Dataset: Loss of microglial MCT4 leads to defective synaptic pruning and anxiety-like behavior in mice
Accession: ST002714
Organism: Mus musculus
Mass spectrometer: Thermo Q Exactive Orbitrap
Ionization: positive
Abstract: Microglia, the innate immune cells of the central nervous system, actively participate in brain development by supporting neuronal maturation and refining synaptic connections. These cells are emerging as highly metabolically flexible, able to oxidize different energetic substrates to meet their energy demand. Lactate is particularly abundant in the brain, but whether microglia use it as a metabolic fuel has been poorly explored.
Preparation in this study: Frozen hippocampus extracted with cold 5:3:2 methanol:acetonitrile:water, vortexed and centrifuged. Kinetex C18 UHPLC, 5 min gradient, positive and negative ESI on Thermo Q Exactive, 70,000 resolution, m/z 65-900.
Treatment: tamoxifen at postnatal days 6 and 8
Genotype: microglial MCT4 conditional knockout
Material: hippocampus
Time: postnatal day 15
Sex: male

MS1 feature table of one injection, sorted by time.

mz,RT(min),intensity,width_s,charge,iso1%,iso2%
148.061,4.82,3.5e4,4,-,-,-
170.981,4.82,3.4e4,9,-,-,-
232.961,4.82,3.3e4,9,-,-,-
190.993,4.82,3.2e4,7,-,-,-
159.975,4.82,3.1e4,5,-,-,-
97.534,4.82,3.1e4,3,-,-,-
315.880,4.82,3.0e4,3,-,-,-
138.055,4.82,3.0e4,5,-,-,-
272.919,4.82,2.7e4,3,-,-,-
154.984,4.83,8.0e4,4,-,-,-
234.928,4.83,3.5e4,5,-,-,-
237.908,4.83,3.0e4,5,-,-,-
131.534,4.83,3.7e4,4,-,-,-
326.920,4.83,3.4e4,3,-,-,-
135.117,4.83,3.4e4,6,-,-,-
110.009,4.83,3.2e4,5,-,-,-
356.909,4.83,3.1e4,3,-,-,-
227.164,4.83,2.9e4,5,-,-,-
125.082,4.83,2.8e4,7,-,-,-
142.027,4.83,2.6e4,3,-,-,-
90.008,4.84,9.3e4,5,-,-,-
182.977,4.84,8.4e4,10,-,-,-
141.965,4.84,4.6e4,9,-,-,-
98.961,4.84,3.4e4,2,-,-,-
372.882,4.84,3.3e4,8,-,-,-
195.099,4.84,3.3e4,7,-,-,-
122.097,4.84,3.1e4,4,-,-,-
70.065,4.84,3.0e4,7,-,-,-
154.486,4.84,3.0e4,2,-,-,-
129.959,4.84,2.9e4,3,-,-,-
129.066,4.84,2.8e4,2,-,-,-
404.816,4.84,2.8e4,4,-,-,-
132.987,4.84,4.2e4,30,-,-,-
434.852,4.84,4.0e4,10,-,-,-
138.991,4.84,3.6e4,6,-,-,-
154.999,4.84,3.4e4,6,-,-,-
110.025,4.84,3.0e4,3,-,-,-
234.170,4.84,2.4e4,3,-,-,-
163.965,4.85,2.8e4,5,-,-,-
160.966,4.85,3.8e4,4,-,-,-
125.964,4.85,3.1e4,3,-,-,-
183.982,4.87,4.3e4,10,-,-,-
182.996,4.87,3.7e4,8,-,-,-
154.942,4.87,3.3e4,4,-,-,-
94.546,4.87,2.7e4,5,-,-,-
225.132,4.87,3.5e4,6,-,-,-
148.061,4.87,2.9e4,7,-,-,-
98.071,4.89,3.6e4,2,-,-,-
154.984,4.90,8.1e4,10,-,-,-
227.164,4.90,2.7e4,6,-,-,-
217.999,4.90,2.5e4,3,-,-,-
141.953,4.90,5.2e4,35,-,-,-
102.037,4.90,4.3e4,11,-,-,-
275.938,4.90,3.7e4,5,-,-,-
315.880,4.90,3.4e4,2,-,-,-
131.997,4.90,2.9e4,3,-,-,-
167.006,4.90,2.8e4,3,-,-,-
110.009,4.90,2.8e4,2,-,-,-
161.974,4.90,2.8e4,2,-,-,-
119.086,4.91,2.7e4,3,-,-,-
290.913,4.91,3.9e4,12,-,-,-
183.982,4.91,3.3e4,2,-,-,-
135.992,4.91,3.2e4,3,-,-,-
113.096,4.91,2.8e4,5,-,-,-
215.983,4.92,4.2e4,10,-,-,-
131.970,4.92,4.1e4,4,-,-,-
190.979,4.92,4.0e4,18,-,-,-
353.834,4.92,3.5e4,18,-,-,-
226.016,4.92,3.0e4,6,-,-,-
131.969,4.92,2.7e4,12,-,-,-
141.954,4.92,4.5e4,1,-,-,-
97.534,4.92,2.8e4,2,-,-,-
315.942,4.92,2.4e4,4,-,-,-
90.008,4.93,1.0e5,4,-,-,-
125.964,4.93,3.5e4,2,-,-,-
143.981,4.93,3.1e4,6,-,-,-
69.070,4.93,2.8e4,4,-,-,-
158.154,4.93,2.6e4,3,-,-,-
73.532,4.93,2.4e4,3,-,-,-
329.918,4.94,2.9e4,6,-,-,-
100.030,4.94,2.7e4,3,-,-,-
197.117,4.94,3.0e4,13,-,-,-
186.930,4.94,2.8e4,1,-,-,-
173.030,4.94,2.8e4,3,-,-,-
70.065,4.94,2.8e4,2,-,-,-
193.122,4.95,2.9e4,6,-,-,-
173.079,4.95,3.2e4,2,-,-,-
113.007,4.95,2.7e4,3,-,-,-
142.978,4.96,3.3e4,4,-,-,-
199.001,4.96,3.3e4,2,-,-,-
184.990,4.96,3.0e4,8,-,-,-
272.919,4.96,3.0e4,2,-,-,-
135.970,4.96,3.0e4,3,-,-,-
237.908,4.97,2.7e4,6,-,-,-
209.079,4.97,2.6e4,3,-,-,-
163.965,4.98,2.3e4,2,-,-,-
